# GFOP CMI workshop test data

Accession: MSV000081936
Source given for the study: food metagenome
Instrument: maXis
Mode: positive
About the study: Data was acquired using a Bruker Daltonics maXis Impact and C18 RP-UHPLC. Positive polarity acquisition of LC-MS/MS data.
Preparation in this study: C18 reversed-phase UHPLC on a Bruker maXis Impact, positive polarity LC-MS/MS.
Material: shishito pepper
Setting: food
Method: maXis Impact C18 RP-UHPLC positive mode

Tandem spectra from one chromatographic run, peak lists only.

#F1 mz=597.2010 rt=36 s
	141.0516 <2.7>
	203.0521 <1.8>
	273.0951 <1.7>
	303.1050 <100.0>
	304.1086 <12.3>
	305.1100 <2.4>
	315.1048 <2.0>
	317.0840 <28.1>
	318.0888 <3.9>
	337.0808 <2.4>

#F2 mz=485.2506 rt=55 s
	132.0811 <1.8>
	144.0814 <2.9>
	146.0603 <13.2>
	159.0914 <3.8>
	188.0707 <100.0>
	189.0741 <13.9>
	205.0972 <26.0>
	206.1007 <3.2>
	286.1815 <1.4>
	304.1912 <17.8>
	305.1951 <3.5>
	322.2019 <8.9>
	323.2046 <1.4>
	485.2569 <2.1>

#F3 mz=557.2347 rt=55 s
	83.0877 <2.0>
	101.0958 <4.1>
	119.1069 <2.5>
	132.0807 <1.2>
	144.0806 <2.2>
	146.0601 <9.0>
	159.0925 <3.1>
	188.0709 <100.0>
	189.0740 <10.8>
	205.0974 <28.4>
	206.1002 <4.1>

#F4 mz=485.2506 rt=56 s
	132.0805 <1.5>
	144.0803 <2.9>
	146.0603 <14.6>
	147.0636 <1.6>
	159.0912 <4.3>
	170.0600 <1.1>
	188.0707 <100.0>
	189.0742 <13.2>
	205.0972 <23.3>
	206.1001 <3.2>
	304.1907 <10.3>
	305.1934 <1.6>
	322.2011 <5.2>
	485.2559 <1.5>

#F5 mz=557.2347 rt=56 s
	83.0864 <1.1>
	101.0953 <2.4>
	119.1073 <1.2>
	132.0810 <1.5>
	144.0813 <1.6>
	146.0603 <9.7>
	159.0922 <2.6>
	188.0708 <100.0>
	189.0744 <12.0>
	190.0766 <1.0>
	205.0975 <28.4>
	206.0989 <2.4>

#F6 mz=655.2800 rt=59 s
	188.0701 <9.4>
	205.0998 <5.4>
	303.1432 <100.0>
	304.1462 <18.7>
	313.1256 <3.6>
	329.1163 <4.5>
	337.1031 <5.7>
	338.1074 <5.3>
	345.1529 <3.5>
	373.1113 <51.1>
	373.1789 <7.2>
	374.1173 <5.7>
	375.1259 <98.4>
	376.1337 <11.5>

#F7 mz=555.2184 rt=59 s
	132.0832 <1.2>
	144.0796 <1.3>
	146.0602 <7.3>
	147.0637 <1.3>
	159.0920 <4.1>
	170.0610 <1.1>
	188.0709 <100.0>
	189.0732 <11.6>
	190.0736 <1.4>
	205.0980 <27.1>
	206.1025 <4.2>

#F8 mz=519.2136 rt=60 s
	146.0592 <12.8>
	147.0638 <2.2>
	159.0964 <3.7>
	177.0556 <2.7>
	188.0711 <100.0>
	189.0736 <11.9>
	205.0976 <24.2>
	206.1051 <2.3>
	303.1385 <4.2>

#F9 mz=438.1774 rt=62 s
	108.0453 <13.9>
	121.0597 <8.7>
	124.0861 <7.7>
	133.0626 <7.8>
	136.0703 <6.1>
	139.0390 <100.0>
	140.0417 <13.6>
	156.0104 <6.4>
	186.0301 <6.2>
	204.0428 <23.4>
	219.0181 <5.3>
	237.0256 <7.5>
	254.1033 <20.1>
	321.0980 <7.9>

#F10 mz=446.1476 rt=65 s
	103.0558 <5.8>
	127.0386 <3.2>
	131.0486 <100.0>
	132.0520 <7.0>
	133.0661 <12.3>
	147.0450 <3.7>
	163.0759 <42.5>
	164.0819 <5.0>
	234.9900 <3.2>

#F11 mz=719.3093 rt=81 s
	203.0556 <1.3>
	315.1411 <7.7>
	316.1469 <2.8>
	317.1211 <100.0>
	318.1245 <11.7>
	319.1248 <3.7>
	351.0967 <1.2>
	422.1822 <1.3>
	425.1789 <33.4>
	426.1805 <6.3>
	427.1899 <1.3>

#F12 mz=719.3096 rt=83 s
	203.0537 <4.0>
	315.1402 <23.5>
	316.1451 <3.1>
	317.1221 <100.0>
	318.1241 <12.5>
	319.1238 <2.9>
	351.1056 <2.0>
	425.1777 <31.7>
	426.1827 <10.3>
	427.1785 <2.3>
	429.1684 <3.3>

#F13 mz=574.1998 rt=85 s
	85.0304 <4.3>
	103.0398 <2.8>
	127.0377 <8.1>
	136.0613 <100.0>
	137.0663 <9.1>
	145.0513 <3.6>
	175.0610 <11.4>
	247.0809 <3.1>
	298.1163 <2.4>
	403.1194 <3.0>
	412.1496 <8.8>
	484.1077 <3.1>
	556.1899 <6.4>
	574.1959 <15.7>

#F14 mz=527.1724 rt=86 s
	131.0485 <2.0>
	169.0514 <1.5>
	202.0585 <3.1>
	203.0580 <1.8>
	252.1604 <1.4>
	317.1176 <1.7>
	331.0994 <1.6>
	344.1807 <2.2>
	347.0960 <13.7>
	362.1973 <22.1>
	363.2008 <5.5>
	365.1172 <1.7>
	527.1730 <100.0>

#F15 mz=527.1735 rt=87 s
	131.0485 <3.7>
	185.0439 <1.8>
	202.0594 <1.9>
	203.0524 <2.0>
	259.0780 <2.1>
	344.1829 <4.4>
	347.0966 <13.0>
	348.0993 <2.7>
	362.1989 <25.3>
	363.2057 <9.4>
	365.1218 <3.0>
	527.1727 <100.0>

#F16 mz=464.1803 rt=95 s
	159.1157 <2.8>
	175.0764 <2.7>
	187.1132 <3.2>
	201.1261 <3.0>
	203.1065 <3.7>
	217.1220 <4.0>
	229.1229 <2.7>
	247.1333 <9.1>
	265.1425 <19.1>
	266.1494 <2.8>
	287.1251 <14.8>
	305.1361 <100.0>
	306.1382 <9.0>
	339.1138 <6.4>

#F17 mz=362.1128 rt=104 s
	103.0547 <15.5>
	105.0363 <5.9>
	131.0489 <100.0>
	132.0516 <12.6>
	147.0403 <5.5>
	163.0727 <19.3>
	175.0362 <9.0>
	202.0583 <5.5>
	204.1004 <7.6>
	207.0670 <7.8>
	219.0209 <17.8>
	237.0292 <29.2>

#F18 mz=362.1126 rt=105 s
	98.9756 <8.2>
	103.0547 <17.2>
	128.9887 <5.5>
	131.0488 <100.0>
	163.0737 <22.1>
	175.0387 <16.1>
	186.0892 <5.8>
	201.0056 <8.0>
	202.0626 <7.3>
	204.1009 <11.4>
	207.0633 <8.8>
	219.0163 <14.7>
	237.0298 <23.3>
	255.0416 <7.0>

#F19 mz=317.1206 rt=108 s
	105.0328 <45.2>
	116.9851 <5.5>
	131.0505 <6.5>
	149.0281 <4.8>
	149.0594 <100.0>
	150.0606 <11.3>
	201.0079 <5.4>
	219.0172 <11.8>
	237.0278 <18.6>
	315.1393 <19.3>
	317.1215 <14.0>

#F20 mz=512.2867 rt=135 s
	332.2240 <12.2>
	350.2359 <20.0>
	351.2386 <4.9>
	512.2867 <100.0>

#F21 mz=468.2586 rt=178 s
	127.0378 <5.7>
	145.0498 <3.5>
	160.0754 <21.2>
	177.0545 <8.4>
	188.1463 <3.1>
	202.0884 <5.4>
	288.1984 <4.2>
	289.2027 <3.4>
	304.1882 <2.8>
	306.1490 <2.8>
	306.2070 <100.0>
	307.2104 <24.8>
	466.2440 <13.4>
	468.2589 <64.4>

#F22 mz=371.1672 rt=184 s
	137.0569 <3.0>
	145.0306 <3.9>
	147.0433 <5.0>
	157.0997 <2.4>
	177.0541 <2.5>
	185.0409 <10.2>
	186.0477 <2.5>
	207.0962 <7.0>
	265.1298 <2.9>
	369.1500 <17.5>
	371.1674 <100.0>

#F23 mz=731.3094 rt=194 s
	127.0385 <1.4>
	207.1363 <2.1>
	247.0576 <5.7>
	301.1224 <1.3>
	345.1148 <40.6>
	346.1197 <5.9>
	407.1682 <1.7>
	409.1106 <10.7>
	409.1831 <100.0>
	410.1153 <3.2>
	410.1851 <22.0>
	411.1968 <16.2>
	412.1995 <2.7>
	415.1543 <1.3>

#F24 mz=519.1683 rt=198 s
	103.0555 <6.1>
	131.0494 <100.0>
	132.0533 <8.8>
	133.0643 <8.0>
	137.0605 <4.1>
	161.0594 <22.4>
	163.0759 <25.2>
	201.1600 <3.2>
	207.0671 <3.3>
	228.0871 <4.9>
	375.1253 <2.6>
	457.1663 <12.4>
	458.1733 <2.9>
	519.1689 <33.3>

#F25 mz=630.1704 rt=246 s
	85.0281 <6.7>
	129.0537 <6.7>
	153.0191 <9.5>
	177.0555 <7.6>
	303.0869 <100.0>
	304.0941 <6.6>
	325.0727 <9.7>
	331.1020 <30.7>
	377.0568 <9.3>
	395.0719 <8.1>
	419.0636 <6.5>
	476.1168 <12.6>
	483.1102 <11.2>
	503.0887 <7.8>

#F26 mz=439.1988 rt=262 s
	119.0870 <42.8>
	127.0405 <36.6>
	133.0999 <66.2>
	135.0827 <37.9>
	137.0969 <42.4>
	147.0437 <42.4>
	191.1389 <39.7>
	193.1202 <35.2>
	259.1689 <32.1>
	277.1789 <48.6>
	289.0567 <83.1>
	379.1713 <31.4>
	397.1875 <100.0>
	437.2127 <66.2>

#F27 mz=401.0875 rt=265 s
	77.0379 <2.6>
	95.0488 <4.3>
	95.0829 <3.1>
	105.0340 <100.0>
	106.0377 <11.7>
	123.0448 <4.3>
	135.1170 <3.3>
	139.1094 <2.9>
	147.1209 <2.8>
	163.1488 <4.5>
	203.1815 <11.6>
	219.0180 <2.9>
	221.1882 <4.8>
	279.0508 <5.8>

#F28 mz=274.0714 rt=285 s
	98.9758 <4.2>
	116.9843 <4.4>
	158.9953 <2.2>
	177.0074 <4.0>
	203.0568 <3.0>
	214.0473 <2.9>
	228.0651 <3.6>
	230.0442 <2.4>
	231.0527 <34.0>
	232.0587 <5.3>
	242.0450 <2.1>
	256.0585 <2.1>
	259.0462 <9.1>
	274.0706 <100.0>

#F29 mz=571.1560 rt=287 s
	127.0414 <3.7>
	331.0799 <3.6>
	332.0482 <10.6>
	337.1031 <3.1>
	345.0978 <100.0>
	346.1002 <18.4>
	347.0775 <68.4>
	348.0801 <15.5>
	384.1744 <3.3>
	569.2966 <8.5>

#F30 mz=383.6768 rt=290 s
	107.0509 <9.1>
	130.0642 <16.7>
	136.0748 <5.8>
	304.1339 <6.8>
	313.1357 <8.9>
	326.1532 <5.5>
	360.6749 <9.2>
	361.1708 <7.9>
	368.6697 <26.0>
	369.1751 <12.3>
	369.6799 <7.6>
	374.6703 <47.6>
	375.1709 <23.2>
	383.6765 <100.0>

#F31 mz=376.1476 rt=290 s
	130.0650 <100.0>
	131.0702 <9.0>
	170.0595 <15.6>
	269.1106 <3.7>
	305.0938 <4.4>
	312.1208 <7.9>
	324.1216 <3.5>
	327.1371 <2.8>
	339.1025 <2.6>
	339.1372 <2.5>
	361.1136 <2.5>
	362.1499 <7.9>
	362.6547 <4.2>
	376.1472 <82.6>

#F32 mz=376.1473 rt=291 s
	130.0646 <100.0>
	131.0695 <8.6>
	170.0616 <24.0>
	171.0649 <5.2>
	231.0776 <5.0>
	287.1136 <4.6>
	298.1241 <6.6>
	312.1195 <5.6>
	321.1095 <6.7>
	325.1137 <5.0>
	362.6505 <5.0>
	376.1474 <84.4>

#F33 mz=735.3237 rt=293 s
	127.0403 <3.4>
	137.0576 <3.5>
	177.0550 <21.8>
	207.0648 <10.2>
	231.0502 <3.7>
	345.0993 <4.4>
	485.3311 <4.9>
	733.3397 <5.2>
	735.3257 <100.0>

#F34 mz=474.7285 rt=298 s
	355.1494 <3.9>
	389.1855 <3.9>
	411.6978 <4.4>
	446.2327 <5.6>
	450.7198 <4.3>
	451.7264 <13.4>
	459.7243 <14.4>
	460.2219 <6.0>
	460.7345 <12.5>
	461.2330 <3.9>
	461.7334 <4.1>
	465.7235 <30.8>
	466.2223 <20.4>
	474.7282 <100.0>

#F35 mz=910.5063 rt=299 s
	261.1214 <12.3>
	339.1673 <8.3>
	420.2251 <7.7>
	438.2352 <21.7>
	439.2402 <8.9>
	551.3180 <27.7>
	552.3259 <8.5>
	622.3920 <9.3>
	650.3860 <60.2>
	651.3912 <20.5>
	698.3520 <8.4>
	811.4334 <12.9>
	882.5096 <9.9>
	910.5071 <100.0>

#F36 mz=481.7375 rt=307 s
	361.6691 <5.7>
	411.1976 <7.7>
	411.6970 <5.0>
	418.7219 <5.3>
	452.7378 <5.2>
	458.7336 <10.5>
	466.7289 <8.3>
	467.2327 <13.9>
	467.7358 <8.1>
	468.7441 <6.0>
	472.7346 <35.4>
	473.2357 <22.3>
	473.7357 <10.3>
	481.7381 <100.0>

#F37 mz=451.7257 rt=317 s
	296.1314 <3.5>
	315.6698 <3.4>
	318.1480 <3.3>
	324.1576 <3.3>
	345.6685 <13.3>
	346.6757 <3.6>
	352.6724 <7.3>
	381.1869 <5.0>
	388.1950 <7.1>
	389.2044 <6.2>
	402.2069 <5.6>
	437.7273 <12.0>
	438.2278 <7.4>
	451.7258 <100.0>

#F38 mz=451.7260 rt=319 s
	296.1328 <6.6>
	310.1446 <3.4>
	315.6656 <3.7>
	345.6688 <11.3>
	346.1715 <4.1>
	352.6768 <7.9>
	353.1802 <5.3>
	381.1888 <3.8>
	388.1967 <4.5>
	388.6961 <3.5>
	402.2085 <9.2>
	437.7300 <15.4>
	438.2304 <7.8>
	451.7256 <100.0>

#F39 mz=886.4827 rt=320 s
	451.7209 <1.2>
	452.2262 <0.7>
	865.5020 <1.1>
	866.5095 <0.5>
	886.4796 <100.0>

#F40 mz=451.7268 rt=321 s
	296.1338 <4.2>
	310.1480 <3.8>
	315.6706 <4.6>
	345.6674 <11.8>
	346.1712 <4.6>
	352.6754 <13.1>
	353.1769 <5.5>
	381.1866 <5.1>
	388.1944 <5.5>
	389.2024 <4.4>
	402.2107 <9.1>
	437.7289 <13.4>
	438.2298 <9.6>
	451.7261 <100.0>

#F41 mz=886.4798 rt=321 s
	451.7268 <0.9>
	865.5077 <0.7>
	866.5051 <0.8>
	886.4813 <100.0>

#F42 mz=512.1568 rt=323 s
	177.0566 <2.6>
	259.0476 <4.7>
	274.0714 <27.4>
	275.0740 <4.3>
	283.0880 <2.9>
	287.0414 <6.5>
	288.0491 <4.1>
	302.0665 <100.0>
	303.0697 <20.6>
	304.0715 <2.8>
	330.0642 <2.8>
	494.1422 <6.0>
	497.1353 <3.5>
	512.1548 <42.4>

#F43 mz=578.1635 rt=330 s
	357.0966 <7.6>
	371.0609 <65.0>
	372.0654 <7.9>
	377.0819 <8.8>
	379.0724 <31.1>
	380.0678 <17.1>
	386.0840 <100.0>
	387.0870 <16.8>
	394.0979 <27.3>
	395.0905 <17.7>
	401.1083 <24.6>
	410.1125 <11.8>
	563.1395 <12.2>
	578.1622 <31.9>

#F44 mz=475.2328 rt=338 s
	145.0992 <2.7>
	177.0561 <2.7>
	275.2015 <6.4>
	276.2081 <3.1>
	293.2084 <3.3>
	315.1929 <100.0>
	316.1961 <15.6>

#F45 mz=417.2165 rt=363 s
	290.1340 <9.2>
	343.0805 <8.3>
	346.0701 <5.3>
	346.1992 <4.4>
	346.6753 <16.9>
	347.1783 <6.0>
	361.0923 <20.6>
	371.0768 <11.7>
	389.0872 <100.0>
	390.0925 <18.7>
	403.2176 <12.2>
	403.7218 <5.7>
	404.1109 <20.3>
	417.2160 <91.7>

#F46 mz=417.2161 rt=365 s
	290.1334 <13.0>
	346.6774 <12.5>
	347.1779 <8.3>
	361.0937 <5.6>
	371.0715 <5.6>
	374.7043 <5.1>
	375.2094 <4.9>
	389.0877 <50.4>
	390.0907 <11.2>
	394.7014 <4.4>
	403.2184 <14.4>
	403.7164 <7.1>
	404.1099 <9.7>
	417.2157 <100.0>

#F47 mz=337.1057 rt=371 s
	282.0749 <6.9>
	284.0580 <23.9>
	296.0935 <5.4>
	297.0955 <4.4>
	308.0908 <12.8>
	310.0709 <100.0>
	311.0778 <9.0>
	322.1064 <5.9>
	324.0920 <7.9>
	325.0951 <22.4>
	337.1013 <12.1>

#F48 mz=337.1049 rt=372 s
	272.0566 <5.9>
	282.0790 <7.3>
	284.0588 <23.0>
	296.0879 <7.4>
	307.0782 <4.8>
	308.0930 <16.2>
	310.0719 <100.0>
	311.0773 <7.5>
	322.1055 <6.6>
	324.0873 <5.6>
	325.0943 <31.2>
	337.1030 <31.0>

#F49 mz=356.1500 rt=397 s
	156.0374 <8.3>
	227.0618 <4.5>
	272.0520 <5.0>
	286.0750 <7.0>
	297.0804 <4.3>
	298.0717 <11.1>
	301.0707 <5.1>
	311.0538 <25.2>
	326.0809 <9.0>
	326.1028 <12.1>
	329.0666 <100.0>
	330.0651 <7.4>
	344.0876 <4.9>
	356.1497 <12.8>

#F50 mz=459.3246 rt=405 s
	241.1571 <100.0>
	242.1593 <19.6>
	256.1591 <6.0>
	259.1664 <37.2>
	265.1640 <13.4>
	314.1922 <19.6>
	314.6917 <5.9>
	315.1962 <6.2>
	321.7030 <7.9>
	356.2369 <55.4>
	356.7383 <42.4>
	357.2423 <11.2>
	365.2415 <13.1>
	365.7442 <13.2>

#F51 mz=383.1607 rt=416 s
	116.0501 <4.4>
	119.0491 <7.2>
	131.0904 <5.1>
	134.0598 <100.0>
	135.0610 <7.6>
	144.0565 <6.2>
	145.0669 <12.0>
	152.0729 <4.8>
	159.0817 <4.0>
	161.0978 <14.6>
	174.1274 <5.2>
	187.0776 <17.7>
	218.1196 <10.0>

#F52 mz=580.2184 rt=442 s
	244.0589 <7.2>
	272.0561 <100.0>
	273.0547 <10.8>
	274.0658 <2.6>
	464.1332 <22.8>
	465.1373 <7.9>
	580.2177 <51.0>

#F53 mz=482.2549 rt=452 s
	95.0843 <6.0>
	109.1040 <6.8>
	147.1155 <5.9>
	148.9974 <60.6>
	167.0086 <6.9>
	183.0434 <4.7>
	218.9940 <8.0>
	223.0345 <9.2>
	263.2371 <5.8>
	337.2065 <6.0>
	337.2735 <100.0>
	338.2781 <18.4>
	359.2561 <6.4>
	377.2711 <5.9>

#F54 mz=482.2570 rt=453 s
	98.9819 <7.5>
	107.0872 <5.0>
	121.0996 <5.5>
	123.1178 <7.6>
	148.9974 <67.5>
	155.0114 <7.6>
	167.0073 <4.3>
	183.0395 <4.5>
	218.9938 <5.6>
	223.0333 <7.6>
	337.2050 <6.5>
	337.2737 <100.0>
	338.2754 <18.5>
	359.2583 <8.2>

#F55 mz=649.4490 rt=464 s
	337.1037 <14.3>
	338.1124 <5.3>
	649.4502 <100.0>

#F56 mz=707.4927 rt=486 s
	261.0352 <4.7>
	707.4907 <100.0>

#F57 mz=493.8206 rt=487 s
	310.1961 <3.8>
	310.7012 <3.4>
	366.7387 <8.9>
	367.2437 <5.8>
	374.2467 <3.4>
	389.2525 <2.4>
	394.7730 <9.0>
	423.2815 <7.5>
	423.7843 <3.8>
	428.2760 <4.0>
	479.8195 <8.0>
	480.3218 <7.2>
	484.8132 <3.1>
	493.8204 <100.0>

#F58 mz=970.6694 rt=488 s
	339.2885 <1.6>
	509.2593 <3.9>
	967.5328 <1.6>
	968.5256 <1.8>
	970.6705 <100.0>

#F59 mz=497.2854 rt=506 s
	441.2169 <11.1>
	494.5714 <27.3>
	495.5703 <13.7>
	497.2878 <100.0>

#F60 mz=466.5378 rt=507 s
	183.0460 <5.1>
	184.9465 <6.6>
	339.2888 <18.4>
	340.2853 <5.2>
	466.5340 <100.0>
